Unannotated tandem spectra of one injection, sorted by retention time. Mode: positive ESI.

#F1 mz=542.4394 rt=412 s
Product m/z|Abundance
95.0142|97
97.0307|78
98.0260|65
112.0448|109
119.0575|70
122.0315|73
123.0115|73
124.0542|58
128.0411|129
140.0424|838
141.0268|239
158.0561|1000
159.0604|131
173.1064|56
176.0689|479
177.0653|70
235.0025|190
256.2480|392
257.2499|54
276.0692|102
283.2484|219
284.2810|179
285.2843|63
311.2827|388
315.1824|88
487.3463|66
501.3124|82
506.4155|101
524.4277|624
525.4299|283
526.4434|61
539.3854|77
540.3589|62
540.4100|65
540.5317|521
542.4390|853

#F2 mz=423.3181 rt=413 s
Product m/z|Abundance
86.0605|53
95.0527|97
97.0317|59
107.0535|79
109.0687|109
114.0964|72
119.0553|129
121.0714|150
123.0873|84
135.0883|77
136.0910|51
137.1047|101
145.0734|122
147.0896|121
149.1043|79
159.0913|81
161.1102|81
163.1240|114
171.0919|60
173.1112|81
175.1226|49
185.1082|59
187.1266|92
191.1522|88
197.1104|56
231.1902|58
241.1711|51
269.2114|94
285.2072|63
294.0566|52
321.2414|54
391.2956|61
405.3409|68
421.2047|52
421.2391|79
423.3160|1000

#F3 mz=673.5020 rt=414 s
Product m/z|Abundance
121.0704|6
184.0513|14
221.0968|11
227.1145|8
229.1281|6
235.0793|5
237.0916|7
303.2172|7
307.2112|6
319.2138|123
320.2150|26
321.2301|26
322.2338|5
331.2104|6
337.2626|12
347.2144|5
359.0185|5
361.0221|7
375.2414|79
376.2416|16
377.2592|25
378.2633|11
389.2534|5
412.3626|7
625.4678|5
670.4719|13
671.4864|181
673.5016|1000

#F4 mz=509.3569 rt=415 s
Product m/z|Abundance
93.0346|33
95.0509|35
109.0678|24
123.0892|21
125.0666|23
135.0883|20
159.0928|24
207.1150|21
239.0355|21
249.0904|23
256.2472|151
256.2848|21
283.2491|128
291.1794|50
311.1419|20
411.3539|53
412.3545|28
469.3574|26
506.3680|31
506.4677|24
507.3361|67
507.3992|79
509.3572|1000

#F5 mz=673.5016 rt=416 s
Product m/z|Abundance
109.0698|13
135.0889|8
184.0491|13
213.0950|10
265.1274|10
313.2625|13
319.2138|152
320.2147|33
321.2297|10
337.2596|10
375.2407|94
376.2487|18
377.2553|13
670.4655|8
671.4875|387
673.5023|1000

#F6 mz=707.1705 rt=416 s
Product m/z|Abundance
73.0093|42
81.0351|18
184.0496|88
207.0787|17
223.0461|64
224.0476|36
225.0235|29
225.0439|45
227.0206|18
282.0431|32
284.9949|44
285.9969|22
286.9908|43
299.0498|87
300.0477|40
301.0494|65
341.0024|19
349.2256|19
355.0605|147
356.0586|96
357.0595|190
358.0588|86
359.0197|60
360.0184|54
361.0170|111
371.0941|28
372.0909|25
373.0895|53
375.0872|20
431.0809|45
447.1080|19
703.5111|25
704.5092|95
705.4821|82
705.5236|114
707.1707|1000

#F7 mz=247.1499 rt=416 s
Product m/z|Abundance
83.0252|41
107.0275|115
124.0573|1000
125.0609|40
148.0614|311
165.0894|58

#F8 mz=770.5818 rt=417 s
Product m/z|Abundance
91.0206|48
93.0350|143
94.0311|130
105.0370|86
163.1261|49
181.1351|188
184.0498|101
243.1936|41
261.2045|93
273.2068|113
278.2338|365
279.2367|87
282.2643|97
290.2343|1000
291.2327|345
292.2425|44
300.2769|209
301.2803|63
308.2466|391
309.2477|102
342.2932|59
376.3114|195
377.3195|60
392.3470|133
560.5024|132
561.4990|49
572.5014|353
573.5019|140
574.5212|104
575.5195|42
590.5138|823
591.5155|251
592.5201|77
599.5022|63
752.5668|153
753.5701|63

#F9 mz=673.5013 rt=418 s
Product m/z|Abundance
319.2128|151
320.2117|23
375.2395|101
376.2465|36
377.2616|21
671.4875|1000
673.5021|656

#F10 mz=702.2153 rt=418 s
Product m/z|Abundance
149.0193|91
167.0292|98
184.0519|347
185.0546|58
199.1291|51
207.0142|55
223.0458|412
224.0431|121
225.0264|213
266.9830|79
268.9620|53
281.0366|121
284.9966|361
285.9930|47
293.2068|47
297.0670|68
299.0470|379
300.0536|155
301.0450|70
303.0046|66
341.0065|172
355.0605|1000
356.0609|336
357.0577|258
359.0188|501
360.0203|206
361.0154|83
371.0937|419
373.0776|96
429.0863|153
430.0895|73
431.0819|68
445.1146|49
699.4705|57
699.5574|74
700.4939|87

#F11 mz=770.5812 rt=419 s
Product m/z|Abundance
93.0356|147
94.0318|107
105.0379|107
109.0692|73
159.0926|115
163.1240|79
181.1360|191
184.0507|280
259.2264|84
261.2042|102
273.2064|161
278.2343|474
279.2359|69
282.2658|93
290.2351|1000
291.2355|319
294.2639|86
300.2758|268
308.2463|480
376.3114|198
392.3434|114
554.4996|77
560.5003|136
572.5030|308
573.5088|160
574.5209|88
576.5388|89
590.5126|695
591.5150|313
592.5258|109
599.5019|147
752.5742|134
753.5679|86
767.4927|86
767.5562|103
768.5468|79

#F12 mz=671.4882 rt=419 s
Product m/z|Abundance
111.0489|8
121.0680|7
135.0876|10
147.0909|8
171.0778|7
180.1505|7
195.0762|11
209.0984|7
235.1137|15
243.1579|10
277.1234|9
319.2122|129
320.2157|21
321.2222|8
363.2095|7
369.1903|7
375.2412|99
376.2442|20
411.3462|9
424.3529|7
443.3389|8
651.4584|8
668.4570|12
668.4943|8
669.3192|11
669.4715|22
669.5546|8
671.4868|1000

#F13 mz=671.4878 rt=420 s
Product m/z|Abundance
95.0505|12
109.0680|9
123.0501|11
125.0301|9
179.0436|9
191.0823|9
194.1139|9
221.0940|17
235.1160|40
236.1154|9
277.1232|11
279.2137|12
291.2142|9
313.2659|11
319.2140|128
320.2165|35
347.2090|22
349.2267|16
350.2346|9
375.2420|138
376.2441|26
377.2508|9
411.3539|9
668.4385|13
668.5024|19
668.6010|9
669.3405|9
669.3994|10
669.4761|37
671.4874|1000

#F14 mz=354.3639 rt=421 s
Product m/z|Abundance
88.0396|27
95.0496|11
102.0566|12
144.1110|13
158.1282|13
186.1642|12
284.2814|403
285.2843|66
354.3627|1000

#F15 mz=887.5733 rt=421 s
Product m/z|Abundance
109.0674|21
147.0901|20
184.0502|34
279.2169|30
319.2128|23
429.3680|44
438.1883|24
459.2207|31
473.2257|82
487.2501|48
488.2488|31
515.2398|194
516.2438|102
531.2745|23
547.2662|50
575.2642|699
576.2680|363
577.2743|53
593.2838|31
729.4891|53
731.5051|32
825.5386|32
827.5465|32
869.5746|52
870.5577|55
871.5564|27
883.5865|44
884.5956|64
885.5590|1000
887.5737|629

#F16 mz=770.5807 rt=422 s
Product m/z|Abundance
91.0191|68
93.0350|101
105.0383|126
125.0655|62
131.0562|65
181.1348|174
184.0525|194
243.1937|104
245.2096|82
261.2050|118
273.2061|95
278.2332|449
279.2353|146
282.2624|89
290.2334|1000
291.2312|314
300.2763|116
301.2772|110
308.2447|370
309.2505|120
364.3080|60
376.3159|112
377.3135|65
392.3445|210
560.4996|99
572.5033|404
573.5134|146
574.5236|104
590.5135|499
591.5169|299
752.5679|174
753.5811|95
767.4681|177
767.5412|96
767.5892|89
768.5648|151

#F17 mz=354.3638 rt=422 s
Product m/z|Abundance
102.0590|34
116.0764|56
158.1319|30
284.2816|452
285.2849|118
312.3132|27
354.3638|1000

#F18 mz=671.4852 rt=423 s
Product m/z|Abundance
121.0721|40
123.0149|54
137.1056|46
149.0694|32
149.1086|40
159.0938|35
179.0441|32
193.1000|40
209.0932|38
221.0910|70
225.0945|40
235.1132|126
255.1148|32
261.1311|37
263.1153|33
267.2537|40
277.1270|80
280.2509|61
319.2143|183
320.2126|53
347.2080|84
348.2078|32
363.2061|56
375.2425|172
411.3595|108
425.3303|34
503.3728|34
547.3595|43
668.4539|42
668.5172|49
668.5660|32
669.4650|139
671.4865|1000

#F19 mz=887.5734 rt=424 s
Product m/z|Abundance
109.0709|29
459.2158|38
473.2308|37
487.2439|32
515.2404|188
516.2405|86
547.2702|49
548.2721|26
575.2650|659
576.2666|286
577.2700|76
593.2773|37
825.5378|29
826.5237|26
827.5499|37
869.5552|50
870.5608|43
883.6039|34
884.5676|25
884.6066|31
885.5589|1000
885.7088|30
887.5718|609

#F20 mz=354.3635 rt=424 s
Product m/z|Abundance
88.0407|17
102.0580|16
158.1280|33
172.1468|19
284.2810|476
285.2849|105
295.1327|14
354.3635|1000

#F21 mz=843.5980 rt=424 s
Product m/z|Abundance
135.0899|20
137.0314|12
184.0533|23
227.1117|16
261.2062|12
279.2173|25
319.2086|38
321.2122|13
337.2613|13
347.1761|12
353.2608|24
507.3687|19
529.3479|26
533.3170|15
545.3433|88
546.3477|26
547.3611|104
548.3635|22
615.4886|16
653.4647|15
655.4974|54
656.4882|25
657.5035|39
658.5139|16
668.4088|12
684.6514|13
825.5939|22
826.5960|33
827.6071|37
828.6099|29
829.6027|17
839.6022|20
840.5184|31
840.5880|78
841.5817|329
843.5986|1000

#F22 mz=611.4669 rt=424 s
Product m/z|Abundance
109.0698|30
123.0883|62
125.0669|30
137.1049|48
161.1072|83
177.1413|38
181.1025|38
202.1478|32
217.1023|30
217.1390|60
231.1134|30
249.0883|30
285.2045|38
307.2352|30
313.2626|54
327.2558|32
335.2021|36
355.0608|47
405.3441|98
406.3457|38
411.3542|105
423.3564|1000
424.3585|275
425.3650|51
450.3951|30
469.3531|63
470.3716|38
608.2910|54
608.4046|46
608.4532|74
608.6556|49
609.2727|31
609.3317|61
609.3696|61
609.4068|63
609.4955|67

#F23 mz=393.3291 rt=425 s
Product m/z|Abundance
71.0478|34
80.9965|30
83.0495|43
95.0516|57
97.0668|49
99.0115|29
107.0522|42
108.9964|367
109.0704|59
109.9997|35
115.0082|35
121.0705|31
123.0162|49
126.0279|35
127.0094|1000
128.0130|55
133.0742|27
134.0697|30
135.0905|30
141.0266|123
148.9946|47
151.0488|47
155.0434|68
165.0678|33
169.0609|91
177.1408|38
183.0788|122
197.0972|68
211.1142|65
225.1304|71
239.1500|55
253.1624|91
281.2017|45
339.2982|27
391.1938|47
393.3249|83

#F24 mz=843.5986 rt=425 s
Product m/z|Abundance
95.0501|13
151.0844|12
165.0660|14
184.0531|15
227.1073|24
279.2180|17
319.2131|51
321.2295|25
507.3655|12
508.3610|11
544.3547|11
545.3399|90
546.3479|31
547.3583|65
548.3151|13
548.3603|22
589.4684|11
653.4725|22
654.4789|14
655.4913|68
656.4966|22
657.4905|17
666.6440|12
684.6520|11
687.4741|12
713.4600|16
825.5887|34
826.5923|18
827.5963|38
828.5996|16
829.6135|14
839.5469|14
840.5007|29
840.5728|60
841.5836|342
843.5995|1000

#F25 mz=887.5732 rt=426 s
Product m/z|Abundance
319.2108|23
459.2089|24
473.2304|50
474.2277|29
487.2477|36
515.2407|171
516.2411|103
517.2497|31
547.2628|66
548.2629|34
575.2635|663
576.2665|229
577.2650|51
593.2786|33
827.5521|23
869.5679|61
870.5693|27
884.6127|54
885.5571|1000
887.5721|602

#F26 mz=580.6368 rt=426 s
Product m/z|Abundance
97.0670|23
119.0545|19
121.0708|20
147.0876|17
170.0582|18
193.0997|18
268.2843|45
269.2912|28
296.3178|187
297.3203|42
298.3219|19
300.3189|16
324.3527|187
325.3570|46
328.3478|24
329.3537|20
352.3873|68
411.3537|24
535.2757|34
536.2776|22
558.0143|32
562.6267|43
563.6293|20
577.3196|43
577.3621|18
577.4389|42
577.4769|28
578.3077|27
578.3675|17
578.4295|73
578.6628|25
580.6374|1000

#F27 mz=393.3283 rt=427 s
Product m/z|Abundance
95.0523|115
97.0674|29
99.0097|30
107.0547|42
108.9962|390
109.0729|37
115.0083|96
121.0717|44
123.0162|29
127.0099|1000
128.0129|96
134.0687|53
141.0266|94
145.0755|33
148.9955|39
149.1053|31
151.1236|27
155.0443|48
163.1245|27
165.0667|61
169.0598|58
183.0784|110
197.0956|96
211.1107|61
213.1430|33
235.0834|32
239.1470|90
253.1661|30
267.1796|57
281.1985|32
309.2305|29
391.2044|64
391.2758|34

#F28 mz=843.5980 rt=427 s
Product m/z|Abundance
183.1171|17
211.0739|15
227.1048|15
279.2153|15
319.2135|83
333.2002|15
411.3510|18
545.3434|128
546.3469|44
547.3547|46
548.3608|14
653.4781|30
654.4810|23
655.4873|63
656.4903|40
713.4516|17
825.5936|24
840.5219|18
840.5784|75
841.5846|673
843.5998|1000

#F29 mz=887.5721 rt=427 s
Product m/z|Abundance
473.2303|43
487.2477|26
515.2458|143
516.2424|60
547.2678|39
575.2646|538
576.2679|184
577.2758|39
593.2731|36
825.5316|35
826.5383|25
869.5585|47
870.5508|37
884.6276|57
885.5579|1000
885.6547|81
887.5704|547

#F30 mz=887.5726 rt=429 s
Product m/z|Abundance
473.2304|41
515.2419|149
516.2438|76
543.2386|27
547.2688|43
548.2708|24
575.2627|522
576.2668|227
577.2662|25
593.2737|26
825.5384|46
828.5575|25
869.5527|25
870.5698|20
871.5704|21
883.6296|25
884.6296|54
885.5565|1000
885.6652|170
887.5730|555

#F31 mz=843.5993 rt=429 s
Product m/z|Abundance
184.0522|57
227.1091|24
319.2146|95
545.3438|161
546.3478|62
547.3595|37
548.3630|21
634.5673|26
653.4711|53
654.4789|25
655.4847|32
711.4460|23
713.4607|30
825.5965|34
839.5605|29
840.5722|69
841.5849|1000
843.5984|683

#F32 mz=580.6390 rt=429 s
Product m/z|Abundance
85.0657|16
95.0501|20
105.0382|22
152.0461|18
152.0871|15
173.0721|18
268.2856|44
281.2341|17
296.3186|224
297.3177|50
298.2547|19
300.3139|32
324.3512|144
325.3561|54
328.3440|23
352.3828|42
353.3831|21
423.3579|57
425.3309|15
536.2738|21
562.6239|75
563.6212|24
566.5060|15
577.3273|27
577.4276|21
578.3142|36
578.3594|20
578.4377|27
578.6237|23
580.6370|1000

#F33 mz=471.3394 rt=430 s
Product m/z|Abundance
95.0520|46
159.0906|71
175.0855|42
175.1223|41
203.0103|68
205.0269|1000
206.0311|63
223.0384|59
231.1552|40
411.3505|87
468.4453|36
469.1957|59
469.3101|262
469.3538|152
471.3381|833

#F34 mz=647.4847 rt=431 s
Product m/z|Abundance
81.0326|25
137.0692|26
139.0453|28
151.0496|22
159.0903|21
163.1222|21
177.0320|38
195.0759|25
207.0773|44
209.0925|25
211.0742|25
225.0894|75
233.0637|25
237.0905|25
249.0993|22
313.2642|30
319.2144|21
335.2098|76
347.2048|25
389.2247|36
391.2353|72
392.2539|21
411.3592|21
433.2870|24
644.4619|115
645.4725|262
647.4837|1000

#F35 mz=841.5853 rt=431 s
Product m/z|Abundance
123.0503|24
123.0933|27
125.0655|21
184.0509|64
227.1097|34
229.1248|21
319.2181|55
437.1850|23
545.3395|143
545.3859|32
546.3459|37
547.3655|22
653.4683|34
711.4445|58
713.4616|52
714.4677|26
802.5892|30
823.5715|22
838.5573|67
839.5676|171
839.6393|71
841.5864|1000

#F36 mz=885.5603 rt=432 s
Product m/z|Abundance
83.0491|11
163.0516|11
249.0947|11
277.2015|11
459.2147|15
473.2260|18
487.2523|11
488.2568|13
491.3709|12
515.2393|85
516.2408|29
547.2659|66
575.2660|291
576.2651|92
577.2778|16
585.3732|15
591.2543|11
592.2641|15
593.2744|20
609.2697|11
631.3680|12
657.5062|18
715.4983|12
729.4855|11
825.5311|38
826.5406|23
827.5532|23
828.5435|18
869.5593|29
870.5786|12
881.5502|11
881.6177|59
882.5027|11
882.6232|77
883.6333|240
885.5573|1000

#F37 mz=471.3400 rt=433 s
Product m/z|Abundance
97.0674|65
121.0737|56
135.0867|55
149.1087|93
171.0941|85
175.1247|71
185.1086|55
203.0114|110
205.0266|1000
206.0311|135
230.2277|68
251.0280|96
307.0952|95
363.1607|58
381.1742|63
468.3723|63
469.3066|452
469.3555|142
471.3391|817

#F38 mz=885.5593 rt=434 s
Product m/z|Abundance
121.0699|16
273.1703|13
459.2146|15
473.2202|13
474.2327|12
487.2427|16
515.2410|62
519.2499|14
533.2531|17
534.2545|12
547.2686|29
548.2676|12
575.2641|246
576.2689|55
577.2740|21
585.3741|28
586.3818|19
591.2679|15
592.2629|19
593.2723|33
655.4932|12
825.5400|25
826.5260|12
827.5474|20
828.5497|12
869.5623|16
881.6154|65
882.4976|15
882.6274|128
883.4905|15
883.6352|259
885.5565|1000

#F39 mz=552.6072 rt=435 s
Product m/z|Abundance
268.2864|17
282.2997|14
296.3182|525
297.3221|93
300.3152|51
301.3195|15
441.2076|18
497.2758|87
498.2816|36
499.2798|11
534.5967|81
535.5958|39
550.6253|156
552.6055|1000

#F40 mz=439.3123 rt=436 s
Product m/z|Abundance
72.0070|53
90.0192|81
95.0503|68
109.0694|96
114.0971|64
121.0704|57
123.0109|70
123.0864|134
135.0887|128
172.9975|1000
230.2313|75
422.3922|69
436.3650|98
436.4042|54
437.1898|388
439.3110|216

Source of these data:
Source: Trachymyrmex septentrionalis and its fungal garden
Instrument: impact HD
Sample: material: fungus garden; extract: dichloromethane:methanol 2:1; latitude and longitude as deposited: 39.87 N, 74.53 W
Study: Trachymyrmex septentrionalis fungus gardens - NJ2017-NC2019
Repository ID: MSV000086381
